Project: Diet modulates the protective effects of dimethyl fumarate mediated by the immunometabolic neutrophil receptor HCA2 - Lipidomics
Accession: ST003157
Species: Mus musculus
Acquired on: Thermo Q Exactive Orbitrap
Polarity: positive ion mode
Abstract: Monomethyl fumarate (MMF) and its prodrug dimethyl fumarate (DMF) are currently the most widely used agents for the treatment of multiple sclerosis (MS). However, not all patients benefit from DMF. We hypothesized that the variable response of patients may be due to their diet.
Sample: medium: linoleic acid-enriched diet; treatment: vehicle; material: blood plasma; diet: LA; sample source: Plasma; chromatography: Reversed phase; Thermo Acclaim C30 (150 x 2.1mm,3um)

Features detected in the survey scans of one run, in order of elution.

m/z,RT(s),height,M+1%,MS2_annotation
1408.178,1068,3.0e7,94,
736.644,1069,2.0e8,50,
741.599,1069,1.2e8,49,
519.440,1069,5.2e7,36,
1460.210,1069,2.0e7,101,
672.627,1078,4.4e7,48,
632.634,1078,3.5e7,47,Cer 42:1;O2; C42H83NO3 [M+H-H2O]+
650.645,1078,1.6e7,47,
817.610,1103,4.1e7,59,
812.656,1103,2.4e7,60,
795.630,1103,1.8e7,62,
788.676,1115,1.4e7,54,
712.644,1119,1.9e9,48,
738.659,1119,1.4e9,51,
495.439,1119,5.8e8,35,
521.455,1119,4.4e8,36,
467.408,1119,2.5e8,32,C29H55O4+
1412.208,1119,2.2e8,91,
717.598,1119,2.0e8,45,C43H82O6 [M+Na]+
1407.254,1119,1.7e8,97,
1433.269,1119,1.5e8,98,
1438.224,1121,1.8e8,103,
439.377,1121,1.7e8,29,C27H52O5 [M+H-H2O]+
743.613,1121,1.4e8,54,
1459.284,1121,3.8e7,95,
493.424,1121,2.5e7,47,
1464.239,1123,5.4e7,100,
549.486,1123,2.1e7,37,C35H66O5 [M+H-H2O]+
764.675,1128,2.9e8,53,
547.471,1128,3.4e7,37,C35H63O4+
519.440,1128,2.7e7,39,
1490.255,1128,2.3e7,112,
769.630,1130,1.0e8,51,
790.690,1130,3.3e7,57,TG 46:3; C49H88O6 [M+NH4]+
1516.272,1130,1.5e7,103,
795.646,1132,1.3e7,52,
821.663,1163,1.5e7,57,
816.706,1167,2.2e7,53,TG 48:4; C51H90O6 [M+NH4]+
842.723,1167,1.9e7,57,
766.690,1170,1.6e9,53,TG 44:1; C47H88O6 [M+NH4]+
549.486,1170,2.3e8,41,C35H66O5 [M+H-H2O]+
521.455,1170,2.1e8,37,C33H62O5 [M+H-H2O]+
771.645,1170,1.7e8,54,C47H88O6 [M+Na]+
1520.302,1170,8.8e7,105,
740.675,1172,1.5e9,50,
523.471,1172,2.8e8,36,
495.439,1172,2.4e8,35,
467.408,1172,2.1e8,34,
1494.287,1172,1.7e8,102,
745.630,1172,1.5e8,48,
1489.332,1172,1.4e8,99,
1468.271,1172,1.3e8,97,
1463.316,1172,1.1e8,102,
1515.347,1172,6.7e7,102,
493.424,1172,3.0e7,37,C31H57O4+
439.377,1175,2.1e7,28,C27H52O5 [M+H-H2O]+
1546.318,1177,3.7e7,103,
547.471,1177,2.1e7,43,
1541.363,1177,1.8e7,116,
792.706,1179,4.2e8,54,
818.721,1179,2.5e8,58,
797.661,1179,7.8e7,57,C49H90O6 [M+Na]+
519.440,1179,2.8e7,39,C33H59O4+
575.502,1179,2.7e7,40,
868.737,1179,1.8e7,55,
1572.333,1179,1.8e7,113,
601.517,1179,1.4e7,40,
823.676,1181,5.0e7,56,
894.754,1193,2.3e7,64,
780.707,1193,1.8e7,54,TG 45:1; C48H90O6 [M+NH4]+
920.770,1196,2.0e7,63,
754.692,1196,1.5e7,51,TG 43:0; C46H88O6 [M+NH4]+
844.738,1199,4.9e7,57,TG 50:4; C53H94O6 [M+NH4]+
849.693,1199,2.3e7,59,C53H94NaO6+
946.785,1201,1.9e7,70,
875.709,1205,3.1e7,63,
870.754,1207,6.4e7,61,
901.724,1207,2.7e7,59,
794.722,1212,1.9e9,55,
820.737,1212,1.4e9,56,
521.455,1212,2.7e8,36,C33H62O5 [M+H-H2O]+
495.440,1212,2.5e8,35,
577.518,1212,1.8e8,40,C37H69O4+
549.487,1212,1.7e8,38,
799.677,1212,1.4e8,51,
1571.410,1212,1.2e8,109,
825.692,1212,1.2e8,55,C51H94O6 [M+Na]+
1576.365,1212,9.8e7,116,
1597.426,1212,8.2e7,120,
1602.380,1212,7.7e7,114,
603.533,1212,6.7e7,42,
1623.441,1212,3.8e7,118,
972.800,1212,1.6e7,78,TG 60:10; C63H102O6 [M+NH4]+
768.707,1215,9.4e8,52,
523.471,1215,1.3e8,40,
551.502,1215,1.1e8,37,
896.769,1215,9.0e7,65,C57H102NO6+
1545.395,1215,8.9e7,111,
575.502,1215,8.0e7,41,
773.662,1215,7.4e7,56,
1550.349,1215,7.2e7,118,
547.471,1215,6.0e7,36,C35H63O4+
1628.396,1215,3.8e7,120,
1524.334,1215,3.1e7,88,
1519.379,1215,2.9e7,108,
467.408,1215,2.5e7,27,
846.753,1218,7.0e8,57,TG 50:3; C53H96O6 [M+NH4]+
601.518,1218,2.2e7,46,
1654.411,1218,2.0e7,120,
1649.456,1218,1.9e7,110,
851.708,1220,8.2e7,56,C53H96O6 [M+Na]+
573.486,1220,1.8e7,38,
1680.427,1220,1.5e7,100,
872.769,1223,3.2e8,59,
922.784,1226,1.6e8,67,
948.800,1226,1.4e8,68,
927.740,1226,3.6e7,70,
953.755,1226,3.0e7,68,
877.724,1229,7.5e7,60,C55H98O6 [M+Na]+
834.754,1229,5.6e7,59,TG 49:2; C52H96O6 [M+NH4]+
808.738,1229,4.2e7,52,
839.709,1229,1.6e7,56,
860.770,1232,3.9e7,62,TG 51:3; C54H98O6 [M+NH4]+
782.723,1232,2.0e7,56,TG 45:0; C48H92O6 [M+NH4]+
898.785,1234,4.8e8,63,TG 54:5; C57H100O6 [M+NH4]+
903.740,1234,9.4e7,65,
929.755,1234,6.2e7,62,
974.816,1234,4.0e7,73,TG 60:9; C63H104O6 [M+NH4]+
924.800,1237,3.3e8,66,
829.798,1240,1.0e9,55,
570.547,1240,1.9e8,40,
1660.534,1240,7.8e7,120,
828.792,1240,6.6e7,-,
1665.486,1240,4.5e7,118,
569.540,1240,1.5e7,-,
848.770,1242,3.5e9,58,TG 50:2; C53H98O6 [M+NH4]+
822.754,1242,1.5e9,59,TG 48:1; C51H96O6 [M+NH4]+
549.487,1242,3.8e8,38,C35H65O4+
575.503,1242,2.9e8,42,C37H67O4+
577.518,1242,2.9e8,41,
603.534,1242,1.9e8,46,C39H72O5 [M+H-H2O]+
523.472,1242,1.7e8,33,C33H64O5 [M+H-H2O]+
1679.505,1242,1.7e8,110,
853.724,1242,1.5e8,62,C53H98O6 [M+Na]+
1653.490,1242,1.2e8,122,
1705.520,1242,1.1e8,116,
1627.474,1242,6.9e7,105,
1684.458,1242,6.8e7,114,
827.709,1242,6.2e7,56,C51H96O6 [M+Na]+
1658.443,1242,5.4e7,121,
1634.521,1242,3.7e7,-,
1636.526,1242,2.5e7,-,
1639.472,1242,1.7e7,124,
1686.553,1242,1.7e7,166,
1657.506,1242,1.4e7,-,
874.785,1245,2.3e9,60,
796.738,1245,3.6e8,56,TG 46:0; C49H94O6 [M+NH4]+
950.816,1245,2.0e8,68,TG 58:7; C61H104O6 [M+NH4]+
1731.535,1245,6.3e7,106,
551.504,1245,5.4e7,46,
1710.472,1245,4.8e7,131,
1632.428,1245,3.2e7,101,
912.800,1245,1.9e7,60,C58H106NO6+
1601.458,1245,1.9e7,128,
886.784,1245,1.7e7,69,TG 53:4; C56H100O6 [M+NH4]+
521.456,1245,1.6e7,30,C33H62O5 [M+H-H2O]+
857.758,1245,1.6e7,51,
495.440,1245,1.4e7,37,
879.739,1248,1.2e8,67,C55H100O6 [M+Na]+
601.518,1248,9.2e7,48,
1736.487,1248,3.3e7,122,
1757.549,1248,2.1e7,128,
801.694,1248,1.9e7,58,
976.831,1250,2.5e7,62,C63H110NO6+
1762.502,1250,1.5e7,109,
688.602,1253,3.4e7,46,CE 20:5; C47H74O2 [M+NH4]+
563.503,1253,2.0e7,37,C36H67O4+
1783.565,1253,1.5e7,128,
589.518,1253,1.5e7,-,
900.801,1256,1.1e9,63,
926.816,1256,8.2e8,66,
862.786,1256,2.5e8,61,
905.755,1256,1.2e8,63,C57H102O6 [M+Na]+
888.801,1256,8.9e7,61,TG 53:3; C56H102O6 [M+NH4]+
931.770,1256,8.4e7,64,
836.770,1256,7.9e7,52,TG 49:1; C52H98O6 [M+NH4]+
627.534,1256,2.7e7,46,
867.740,1256,2.4e7,64,
810.754,1256,2.2e7,57,
1788.520,1256,1.6e7,133,
883.775,1256,1.4e7,-,
1814.534,1256,1.3e7,127,
952.831,1259,2.9e8,67,
957.787,1259,3.4e7,67,
978.846,1259,3.3e7,67,TG 60:7; C63H108O6 [M+NH4]+
914.815,1259,2.9e7,67,
754.728,1259,2.2e7,51,
714.618,1261,8.0e8,54,CE 22:6; C49H76O2 [M+NH4]+
1155.078,1261,2.4e8,89,
1724.603,1261,1.8e8,64,
